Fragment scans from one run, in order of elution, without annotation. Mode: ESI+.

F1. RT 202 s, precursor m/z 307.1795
70.0667(4.8); 84.0804(3.2); 93.0714(3.2); 95.0609(2.8)
103.0570(13.5); 110.0727(3.4); 112.0870(7.9); 113.0710(3.9)
115.0874(3.6); 116.0724(7.0); 120.0818(100.0); 121.0845(7.3)
129.1027(6.9); 136.0790(4.4); 143.0825(4.4); 151.1251(4.3)
156.0799(4.0); 167.1207(2.9); 185.1044(37.1); 186.1069(2.8)
194.1334(4.2); 195.1151(20.2); 213.1246(20.1); 237.1358(3.3)
238.1408(3.2); 254.1630(18.9); 255.1606(3.7); 282.1581(2.9)

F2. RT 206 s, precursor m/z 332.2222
84.0824(2.4); 86.0979(37.9); 87.0582(2.9); 105.0670(2.3)
120.0812(4.0); 128.1090(14.4); 129.1034(4.9); 132.1018(2.4)
136.0676(2.1); 144.1050(4.2); 149.0577(6.1); 159.1166(2.1)
173.1301(100.0); 174.1317(6.2); 201.1284(3.8); 245.0949(4.3)
271.1119(2.7)

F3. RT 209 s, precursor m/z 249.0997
68.9994(3.1); 111.0088(44.6); 115.0404(9.2); 129.0201(5.0)
133.0505(9.4); 139.0040(100.0); 140.0076(4.8); 157.0144(14.9)
157.0517(16.9); 185.0450(3.0)

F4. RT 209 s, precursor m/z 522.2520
86.0976(2.6); 120.0823(11.1); 129.1046(3.3); 198.0935(4.4)
213.1263(20.0); 214.1299(2.6); 216.1257(3.4); 225.0771(4.7)
228.1040(6.1); 230.1417(3.2); 246.1153(8.8); 264.1264(19.9)
265.1295(3.5); 271.0818(100.0); 272.0856(17.4); 273.0889(3.0)
279.1727(7.3); 282.1378(2.9); 295.1480(8.0); 323.1426(3.0)
325.1579(7.2); 343.1704(20.4); 344.1734(4.5); 361.1847(2.6)
438.2112(9.9); 468.2156(6.4); 486.2307(12.3); 487.2314(5.1)

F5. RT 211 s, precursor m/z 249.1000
68.9997(6.7); 111.0088(63.4); 112.0136(3.2); 112.0883(3.2)
115.0390(11.5); 120.0835(8.2); 129.0202(8.7); 133.0498(11.4)
138.1275(3.7); 139.0036(100.0); 140.0058(3.8); 157.0149(14.5)
157.0499(29.7); 157.1143(3.5)

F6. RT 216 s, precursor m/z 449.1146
86.0972(3.7); 110.0732(3.6); 120.0823(7.4); 129.1030(7.9)
136.0772(5.3); 143.1186(3.3); 157.0540(4.4); 159.0950(4.1)
159.1195(3.0); 177.1021(2.9); 207.1140(3.7); 211.1472(4.1)
213.1268(5.7); 270.0584(3.7); 271.0832(12.2); 285.0797(100.0)
286.0844(14.0); 287.0617(2.9); 299.0580(13.2); 300.0591(6.3)
313.0821(3.6); 329.0718(23.3); 330.0724(3.7); 359.0804(4.1)
395.0809(4.4); 413.0914(5.7); 431.1020(4.2); 449.1162(2.7)

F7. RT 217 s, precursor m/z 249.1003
68.9986(6.8); 105.0207(4.5); 110.0706(3.3); 111.0087(32.9)
115.0408(49.1); 116.0438(2.4); 129.0196(31.9); 129.0692(3.0)
130.0252(2.9); 133.0513(51.3); 139.0044(40.4); 139.0526(2.5)
140.0069(5.6); 157.0518(100.0); 158.0594(3.6)

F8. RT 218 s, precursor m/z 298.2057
91.0561(4.2); 93.0711(12.3); 95.0838(1.9); 105.0471(2.2)
110.0729(2.5); 124.1139(69.2); 125.1167(6.5); 298.2047(100.0)

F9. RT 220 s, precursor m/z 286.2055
71.0509(3.8); 81.0733(6.5); 99.0462(7.9); 101.0607(15.9)
109.0648(7.6); 109.1026(9.0); 110.0694(4.3); 113.0614(6.8)
121.1031(2.0); 127.0767(9.7); 135.0831(9.6); 137.0629(7.3)
137.0983(28.4); 138.0996(3.1); 152.0860(6.9); 153.0940(2.1)
165.0933(12.5); 201.0562(2.5); 209.1175(3.3); 225.1157(19.5)
226.1219(2.3); 227.1306(100.0); 228.1361(11.7); 229.1379(2.5)
286.2025(6.5)

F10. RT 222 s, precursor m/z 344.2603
70.0684(4.7); 72.0834(18.5); 86.0976(100.0); 87.1016(7.7)
109.1023(8.6); 117.0730(3.4); 129.1041(3.0); 132.1042(6.9)
133.1058(5.3); 135.0816(17.9); 136.0774(5.0); 137.0972(15.9)
163.0776(6.0); 165.0948(5.7); 177.0565(3.1); 183.1195(2.8)
183.1507(4.3); 185.1683(76.5); 186.1707(5.4); 213.1639(6.6)
231.1758(21.8); 245.1939(2.9); 299.1133(5.0); 309.0945(3.0)
327.1051(5.8)

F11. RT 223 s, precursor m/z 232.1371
91.0554(20.7); 93.0714(69.6); 103.0563(8.8); 105.0369(55.3)
106.0370(4.4); 110.0976(55.3); 184.0811(4.4); 232.1363(100.0)

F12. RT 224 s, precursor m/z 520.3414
84.0830(5.1); 86.0980(7.9); 89.0613(18.4); 120.0820(13.9)
129.1049(13.6); 133.0885(29.7); 136.0779(6.8); 137.0629(5.9)
143.1204(4.9); 147.0450(4.1); 159.0923(11.6); 175.0769(4.7)
175.1167(3.6); 177.0568(7.4); 177.1154(13.6); 189.0929(6.1)
205.0512(9.9); 207.1138(3.6); 219.1044(31.9); 236.0954(25.9)
237.1001(4.9); 289.1241(8.6); 325.1094(6.5); 327.1736(4.0)
356.1549(100.0); 357.1597(20.2); 503.3170(4.6); 518.2096(7.6)

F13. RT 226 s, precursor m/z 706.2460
84.0830(25.4); 85.0856(1.5); 126.0918(1.6); 129.1052(2.1)
136.0788(1.5); 144.1030(11.1); 145.1051(1.4); 270.1386(4.9)
271.1398(1.2); 287.0599(60.4); 288.0657(8.8); 288.1490(8.8)
289.0670(1.3); 347.1088(1.7); 402.1849(5.1); 420.1944(34.1)
421.1949(6.1); 501.2719(1.3); 574.2039(2.1); 706.2453(100.0)

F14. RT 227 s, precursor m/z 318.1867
115.0555(2.5); 117.0574(2.9); 118.0650(2.0); 130.0674(14.7)
132.0827(40.4); 133.0854(7.1); 142.0665(9.6); 143.0745(3.1)
144.0833(30.5); 145.0864(2.2); 159.0940(100.0); 160.0794(4.9)
160.0987(8.5); 170.0635(16.9); 301.1621(4.4)

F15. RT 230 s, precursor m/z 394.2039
84.0825(4.2); 86.0977(8.9); 91.0562(5.2); 110.0749(4.4)
120.0827(100.0); 121.0848(10.5); 129.1038(8.4); 130.0665(19.2)
132.0835(3.5); 132.1020(6.8); 147.0446(4.5); 151.0751(5.1)
157.1016(3.9); 172.0764(6.4); 175.0898(25.7); 190.0899(12.3)
200.0752(6.1); 217.0960(4.1); 218.0826(4.2); 235.1104(64.7)
236.1125(11.0); 279.1758(3.5)

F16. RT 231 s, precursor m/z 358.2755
86.0983(100.0); 87.1007(11.4); 110.0707(5.5); 120.0821(9.2)
129.1037(8.5); 151.0748(5.2); 199.1833(52.0); 245.1879(14.1)
251.0859(4.9); 299.1088(10.0)

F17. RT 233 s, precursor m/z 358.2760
86.0983(100.0); 87.1010(6.5); 120.0804(7.5); 129.1060(5.9)
137.0596(6.4); 163.0893(14.9); 164.0711(6.2); 199.0908(5.0)
199.1843(29.3); 211.0713(4.8); 227.1800(5.7); 245.1887(6.9)
281.1045(4.7); 299.1092(5.1); 327.1069(5.7)

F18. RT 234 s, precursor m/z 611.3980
86.0976(6.2); 89.0610(43.5); 110.0733(6.4); 117.0903(5.9)
120.0827(6.6); 129.1041(16.9); 131.0708(8.6); 133.0882(100.0)
134.0894(7.9); 136.0808(5.4); 175.0800(5.8); 175.0998(7.8)
177.1161(36.7); 178.1154(6.2); 187.1134(5.9); 207.0696(6.2)
219.1058(12.4); 221.1418(7.8); 227.1390(5.8); 255.1534(5.4)
272.1759(8.1); 303.0539(6.4); 591.3675(27.8); 592.3770(10.8)
608.3934(10.4); 609.2134(5.3); 609.3996(6.2); 611.3978(54.5)

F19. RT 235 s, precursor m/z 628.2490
106.0312(2.3); 124.0408(7.4); 131.0528(3.1); 137.0618(49.0)
138.0653(4.1); 147.0820(2.1); 163.0782(25.1); 164.0818(3.1)
175.0781(100.0); 176.0814(10.0); 201.0940(2.8); 250.0763(2.1)
268.0865(10.3); 313.1466(2.9); 325.1484(9.6); 326.1541(2.0)
343.1598(4.7)

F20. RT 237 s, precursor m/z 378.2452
70.0681(2.6); 72.0831(5.5); 86.0978(3.1); 120.0828(100.0)
121.0839(8.4); 129.1033(4.7); 135.0456(3.3); 136.0764(3.0)
172.1173(3.4); 217.1405(4.7); 219.1079(2.8); 219.1528(16.4)
279.1758(10.1)

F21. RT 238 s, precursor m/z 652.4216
70.0682(5.1); 84.0483(3.1); 86.0977(3.4); 87.0455(10.3)
89.0619(35.5); 110.0731(4.4); 120.0838(4.7); 124.1124(4.3)
129.1035(8.0); 131.0714(8.0); 133.0874(100.0); 134.0912(15.0)
157.0980(3.2); 177.1149(50.9); 201.1266(3.5); 215.1439(3.9)
219.1237(3.2); 221.1407(19.5); 226.1583(3.5); 233.1725(3.3)
245.1143(3.8); 265.1724(4.7); 353.1620(3.2); 353.2232(3.4)
472.2355(3.3); 635.3927(21.4); 636.3983(11.4); 652.4195(22.0)

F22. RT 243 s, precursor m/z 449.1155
81.0723(2.2); 85.0304(4.3); 116.0181(5.6); 127.0598(2.3)
129.0698(2.0); 144.0124(6.0); 145.0626(2.6); 155.0918(3.3)
162.0246(21.4); 173.1025(4.6); 199.1180(6.1); 216.1449(4.4)
302.1412(2.0); 303.0551(100.0); 304.0580(18.0); 305.0619(2.6)
373.1854(3.0)

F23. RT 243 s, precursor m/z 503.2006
120.0825(15.1); 129.1075(10.3); 136.0755(8.1); 137.0620(100.0)
138.0651(12.0); 147.0795(9.2); 161.0634(18.4); 163.0779(12.1)
175.0781(65.2); 176.0815(9.6); 187.0756(10.2); 199.0798(17.1)
231.0829(12.7); 232.0886(8.6); 247.0814(9.8); 248.0892(8.0)
251.1139(29.4); 259.0778(10.1); 263.1117(10.3); 277.0898(7.8)
279.1076(28.7); 280.1091(9.9); 291.1074(35.2); 292.1096(13.2)
295.1368(7.9); 311.1326(28.4); 312.1365(11.6); 323.1326(22.9)

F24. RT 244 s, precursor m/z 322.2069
91.0556(2.9); 93.0714(19.2); 105.0472(3.0); 124.1141(100.0)
125.1175(8.3); 135.0820(7.5); 136.0787(2.8); 234.1500(3.0)
249.1773(3.6); 322.2068(83.3)

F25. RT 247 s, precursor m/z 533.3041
120.0826(13.2); 129.1058(12.0); 136.0770(14.1); 157.1357(7.0)
159.0958(8.0); 159.1124(8.3); 163.1150(8.4); 169.1373(13.1)
171.1225(4.8); 187.1117(6.4); 191.1134(5.3); 197.1328(18.6)
201.1251(5.5); 213.0846(4.9); 213.1667(5.5); 245.1185(17.2)
260.1093(8.4); 287.0604(100.0); 288.0609(9.7); 289.0731(4.8)
296.2034(11.4); 297.2119(5.8); 305.0849(5.7); 325.1185(4.9)
337.1090(8.1); 348.2003(5.1); 409.2838(5.2); 531.2939(10.3)

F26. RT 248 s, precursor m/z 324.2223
91.0556(2.3); 93.0720(17.0); 96.0837(2.9); 105.0467(3.5)
124.1139(100.0); 125.1181(10.0); 140.1094(3.3); 322.2069(10.7)
324.2224(94.6)

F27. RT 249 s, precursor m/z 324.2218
91.0568(7.6); 93.0726(21.4); 95.0879(3.8); 109.1050(3.9)
124.1133(100.0); 125.1172(15.3); 132.0820(4.7); 137.0983(3.6)
140.1092(3.3); 322.2072(31.6); 324.2212(67.4)

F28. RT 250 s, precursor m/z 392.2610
86.0979(40.2); 89.0614(14.2); 111.0756(5.3); 120.0823(100.0)
121.0861(8.3); 124.0827(12.8); 133.0893(14.0); 177.1196(5.9)
199.1859(8.5); 233.1679(15.9); 279.1742(14.3)

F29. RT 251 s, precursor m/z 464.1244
126.0275(4.0); 129.1058(4.2); 147.0449(4.3); 167.0670(14.7)
185.1015(100.0); 186.1046(14.1); 187.1006(4.7); 217.0743(7.3)
225.1341(3.4); 226.1407(78.5); 227.1424(12.1); 228.1377(6.4)
237.0547(9.0); 238.0577(4.6); 259.0853(6.1); 266.1728(13.1)
273.0980(3.4); 282.1150(3.5); 296.1274(4.2); 299.1567(4.6)
301.0759(11.6); 314.1407(19.7); 315.1484(19.5); 316.1449(3.5)
379.0949(15.4); 381.0811(3.6); 420.1318(7.5); 464.1269(4.0)

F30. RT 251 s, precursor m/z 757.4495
85.0302(4.9); 97.0289(3.0); 115.0762(7.6); 127.0408(3.5)
145.0520(12.3); 147.1211(3.2); 161.1353(10.1); 167.1095(8.7)
253.1995(26.6); 254.2005(2.8); 271.2104(46.9); 272.2149(8.8)
273.2171(4.0); 289.2211(54.0); 290.2239(7.8); 301.2607(4.8)
415.3266(6.3); 433.3337(3.2); 434.3425(3.1); 451.2771(100.0)
452.2826(26.7); 453.2823(2.9); 580.2366(2.7); 593.3824(3.0)
595.3926(45.6); 596.3991(21.5); 597.3970(4.1); 757.4490(27.8)

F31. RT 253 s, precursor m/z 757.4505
86.0990(7.9); 109.0630(6.1); 115.0782(11.2); 129.1040(6.0)
145.0516(9.2); 145.1048(5.0); 161.1354(16.2); 167.0801(5.9)
167.1099(10.7); 197.1309(5.2); 217.1335(4.6); 253.1969(32.0)
254.1992(4.5); 271.2116(68.8); 272.1559(4.6); 272.2105(8.5)
289.2211(48.1); 290.2260(18.4); 415.3194(4.8); 451.2765(100.0)
452.2796(40.3); 453.2847(9.1); 569.7639(4.3); 593.3882(5.6)
595.3932(55.7); 596.3965(17.7); 597.3977(5.4); 757.4597(19.7)

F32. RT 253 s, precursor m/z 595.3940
84.0826(3.9); 109.0316(4.0); 110.0760(4.2); 115.0783(7.9)
120.0840(8.7); 127.0394(6.1); 129.1055(10.7); 136.0784(9.2)
139.0807(4.0); 145.0507(7.3); 147.1202(4.5); 161.1357(15.1)
197.1321(4.6); 227.1807(4.0); 235.1159(4.2); 253.2000(10.2)
271.2112(17.5); 273.1532(4.5); 287.2054(5.4); 289.1785(7.2)
289.2210(100.0); 290.2230(20.6); 291.2263(5.5); 433.3348(21.8)
434.3384(6.5); 592.3333(5.1); 593.3089(4.3); 595.3984(5.9)

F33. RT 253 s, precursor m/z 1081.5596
85.0307(4.0); 91.0416(2.8); 97.0307(3.1); 115.0764(6.0)
127.0407(9.5); 145.0520(30.1); 163.0629(29.9); 164.0649(3.4)
167.1100(6.2); 253.1974(4.3); 271.2098(17.0); 272.2136(3.7)
289.2209(100.0); 290.2240(17.7); 291.2284(3.4); 301.2580(2.8)
325.1190(16.9); 415.3285(10.7); 433.3389(42.1); 434.3408(12.5)
451.2766(15.5); 452.2848(3.2); 595.3934(13.4); 596.3999(6.0)
757.4515(3.3); 919.5070(12.4); 920.5079(6.4); 1081.5586(44.7)

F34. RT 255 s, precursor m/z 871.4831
85.0300(5.6); 115.0761(4.5); 129.0568(15.8); 145.0525(5.2)
147.0670(18.9); 163.0626(4.1); 167.1103(7.9); 225.0788(4.4)
251.1841(30.8); 252.1883(4.8); 261.1009(4.8); 269.1943(100.0)
270.1978(19.2); 271.2034(4.2); 279.1143(4.5); 287.2049(54.6)
288.2078(9.5); 299.2422(6.6); 395.3002(10.3); 413.3120(13.0)
414.3169(4.9); 419.2493(7.3); 431.3253(7.1); 565.3102(14.1)
566.3161(4.0); 709.4252(26.2); 710.4362(8.8); 871.4827(30.5)

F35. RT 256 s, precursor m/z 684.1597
113.0624(17.4); 130.0511(18.0); 148.0274(100.0); 149.0308(10.2)
177.0359(26.9); 181.0616(11.0); 199.0747(19.3); 214.0400(16.0)
231.0462(16.5); 243.0462(9.0); 251.0560(70.0); 260.0465(11.4)
277.0707(10.5); 288.0409(14.6); 301.0751(12.8); 305.0675(68.4)
306.0655(11.1); 317.0671(14.2); 374.0892(11.7); 378.0664(26.6)
380.1016(46.3); 381.1058(11.8); 452.0862(15.0); 480.0785(13.0)
555.1164(36.3); 556.1182(13.2); 642.3970(18.7); 684.1611(42.2)

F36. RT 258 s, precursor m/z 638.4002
96.0822(4.4); 124.1140(100.0); 125.1175(9.1); 142.1253(5.7)
238.1480(5.5); 239.1553(3.0); 440.3212(2.9); 458.3339(18.9)
459.3374(5.9); 460.3489(12.5); 461.3532(3.3); 476.3455(7.0)
477.3481(2.9); 638.3994(57.8)

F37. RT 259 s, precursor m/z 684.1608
120.0838(3.4); 127.0404(2.5); 129.1033(4.3); 148.0277(4.0)
163.0806(4.2); 165.0959(2.4); 177.0580(2.1); 251.0568(2.5)
301.0758(100.0); 302.0761(22.5); 303.0844(3.6); 305.0682(3.5)
325.1334(2.8); 355.1765(12.7); 642.3893(2.7); 681.1768(3.0)
681.3002(3.9)

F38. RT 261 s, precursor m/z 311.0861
92.0516(16.9); 93.0562(2.3); 108.0459(30.7); 110.0617(2.4)
125.0603(2.4); 127.0521(3.4); 141.0552(4.1); 154.0636(9.7)
155.0703(8.2); 156.0138(42.7); 156.0791(100.0); 157.0170(2.2)
157.0821(5.8); 173.0608(7.3); 218.0259(8.9); 230.0838(5.5)
245.1074(13.1); 246.1112(2.1); 311.0860(25.1)

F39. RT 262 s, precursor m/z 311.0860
92.0514(20.0); 93.0563(2.1); 108.0461(39.2); 109.0487(2.1)
110.0616(2.8); 120.0575(2.1); 125.0599(3.6); 127.0525(4.7)
141.0555(4.2); 154.0636(12.3); 155.0715(8.9); 156.0139(40.9)
156.0795(100.0); 157.0169(2.4); 157.0822(5.8); 173.0609(9.4)
218.0264(8.3); 230.0832(4.5); 245.1072(11.7); 311.0861(17.2)

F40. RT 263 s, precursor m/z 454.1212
73.0123(34.1); 84.0464(14.6); 99.0286(23.0); 101.0434(12.7)
104.9845(59.7); 113.0441(50.5); 116.0183(18.1); 116.0548(78.6)
130.0521(38.9); 142.0348(14.5); 142.0893(12.5); 144.0128(14.3)
147.0317(85.2); 148.0295(15.2); 162.0255(58.3); 170.0835(100.0)
171.0885(11.3); 177.0359(15.9); 179.0522(51.8); 184.0756(24.6)
202.0563(93.1); 203.0595(17.4); 219.0832(98.3); 220.0847(11.6)
233.0613(19.7); 273.0941(24.2); 291.0668(12.2); 348.1281(13.6)

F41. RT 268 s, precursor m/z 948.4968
84.0824(3.6); 121.1023(1.7); 127.0408(1.4); 144.1041(4.7)
145.0523(2.0); 147.0686(1.3); 149.1349(2.1); 189.1659(1.9)
205.1982(1.2); 255.2170(1.7); 283.2108(1.2); 288.1489(3.0)
306.1587(5.2); 450.2036(8.4); 451.2098(3.0); 466.1980(7.2)
467.1978(1.7); 468.2141(56.6); 469.2166(11.0); 470.2232(2.4)
537.2778(1.2); 630.2694(1.5); 930.4828(2.3); 946.5032(1.5)
948.4926(100.0)

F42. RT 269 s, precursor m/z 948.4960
84.0822(3.1); 121.1022(3.0); 127.0380(2.1); 136.0795(1.6)
144.1046(4.9); 145.0512(4.5); 145.1048(1.7); 149.1355(2.8)
159.1192(1.7); 161.1323(2.0); 189.1662(1.9); 205.2005(1.8)
255.2118(2.0); 259.0853(2.4); 273.2240(2.0); 283.2105(3.6)
306.1578(7.3); 445.2682(1.9); 450.2048(12.0); 451.2066(2.8)
466.1992(8.1); 468.2156(59.7); 469.2172(13.4); 470.2183(2.3)
579.4005(1.8); 609.3536(1.6); 930.4857(1.9); 948.4916(100.0)

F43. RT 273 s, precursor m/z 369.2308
367.2161(24.2); 369.2303(100.0)

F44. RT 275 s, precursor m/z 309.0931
102.9674(5.9); 145.0320(5.4); 159.1184(2.6); 177.0571(3.1)
180.0849(4.9); 193.0842(3.1); 205.0779(5.0); 206.0887(19.6)
207.0957(8.1); 217.0797(3.5); 232.0750(2.8); 234.0787(4.3)
235.0668(2.5); 235.0928(4.1); 263.0860(100.0); 264.0915(13.6)
265.0920(3.1); 281.0963(14.5); 282.0948(3.9); 291.0819(4.2)
292.2365(2.6)

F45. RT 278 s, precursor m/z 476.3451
93.0714(5.3); 95.0845(2.3); 96.0803(5.2); 109.1004(3.0)
119.0841(2.1); 121.1036(3.1); 124.1138(100.0); 125.1178(10.6)
129.1034(2.3); 142.1252(37.1); 143.1278(4.2); 145.1022(2.3)
147.1226(2.6); 187.1507(2.8); 219.0167(3.5); 237.0300(3.1)
238.1490(9.5); 239.1540(9.0); 240.1527(2.1); 261.0268(4.8)
279.0427(9.3); 342.1420(2.1); 458.3286(7.4); 459.3324(3.4)
476.3458(54.8)

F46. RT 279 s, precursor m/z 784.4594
84.0831(1.7); 96.0823(2.3); 121.1029(2.7); 124.1139(81.5)
125.1176(7.4); 127.0412(2.6); 142.1253(2.2); 144.1040(2.5)
145.0515(5.4); 189.1669(1.8); 205.1988(1.7); 238.1474(5.6)
239.1534(1.9); 304.1436(3.0); 306.1593(10.2); 374.2733(2.8)
424.3278(2.6); 442.3387(34.7); 443.3422(10.5); 444.3532(11.1)
445.3582(3.0); 460.3492(20.6); 461.3514(6.0); 784.4594(100.0)

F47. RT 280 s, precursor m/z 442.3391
93.0744(5.4); 120.0827(5.2); 124.1131(42.5); 125.1171(5.6)
142.1246(67.4); 143.1270(6.9); 145.1032(11.2); 158.0808(8.6)
159.1204(10.7); 201.1665(23.3); 202.1717(11.6); 219.1780(16.4)
238.1465(10.3); 239.1499(9.0); 306.1555(5.6); 442.3375(100.0)

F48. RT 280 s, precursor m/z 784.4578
84.0824(10.6); 85.0298(4.7); 96.0836(3.8); 121.1023(5.2)
124.1138(100.0); 125.1168(9.0); 127.0409(5.1); 144.1034(9.1)
145.0521(8.8); 149.1349(3.4); 189.1676(4.7); 238.1476(7.9)
241.0746(3.6); 288.1472(5.2); 304.1425(15.9); 306.1585(50.2)
307.1640(6.3); 374.2762(5.7); 442.3380(41.8); 443.3424(13.9)
444.3529(15.2); 445.3623(5.1); 450.2032(4.3); 460.3501(23.0)
461.3545(4.8); 468.2139(13.1); 768.4306(3.7); 784.4583(91.0)

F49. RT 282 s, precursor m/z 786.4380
81.0711(2.1); 84.0822(12.9); 95.0877(2.1); 121.1029(4.9)
124.1143(2.3); 137.1351(2.8); 144.1033(14.7); 145.1068(2.5)
149.1339(3.5); 189.1670(4.3); 246.1371(3.7); 270.1391(2.7)
304.1447(2.1); 306.1601(14.0); 450.2027(14.5); 451.2063(3.3)
466.1993(15.0); 467.2016(3.1); 468.2148(100.0); 469.2172(23.7)
470.2212(5.0); 784.4601(2.2); 786.4378(89.6)

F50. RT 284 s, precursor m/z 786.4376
84.0833(11.0); 95.0878(4.8); 119.0880(3.0); 121.1041(7.7)
124.1115(4.1); 129.1043(4.4); 135.1198(3.9); 144.1042(32.0)
149.1341(3.3); 163.0783(2.8); 189.1677(3.9); 202.1764(2.9)
241.0706(2.9); 270.1389(12.3); 283.2113(3.7); 288.1491(5.8)
289.1514(3.1); 304.1429(4.0); 306.1585(23.1); 307.1568(3.9)
450.2066(16.6); 466.1993(9.6); 467.2090(2.9); 468.2149(72.6)
469.2151(18.6); 470.2172(4.1); 784.3739(2.9); 786.4371(100.0)

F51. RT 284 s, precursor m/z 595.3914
97.0297(2.7); 109.1019(2.9); 110.0709(2.0); 115.0753(4.7)
127.0403(2.1); 129.1052(2.7); 135.1184(2.2); 141.0740(2.1)
145.0512(3.0); 161.1350(13.0); 162.1388(4.8); 173.1326(2.3)
201.1274(2.7); 213.1629(2.1); 217.1612(2.0); 253.1974(5.1)
271.2067(9.5); 271.2532(2.6); 272.2148(3.4); 289.1649(2.1)
289.2203(100.0); 290.2238(17.7); 291.2276(2.4); 415.3298(2.6)
430.1709(2.9); 433.3378(15.1); 434.3366(6.6); 595.3844(5.8)

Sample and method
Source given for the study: food metagenome
Acquired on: maXis
Extract: ethanol-water (19:1)
Material: Vegetables_pickled
Food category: food_source_plant
Setting: solid material, frozen
Method: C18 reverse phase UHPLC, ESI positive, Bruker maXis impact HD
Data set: GFOP - Food - Beverage - Data set 1
Accession: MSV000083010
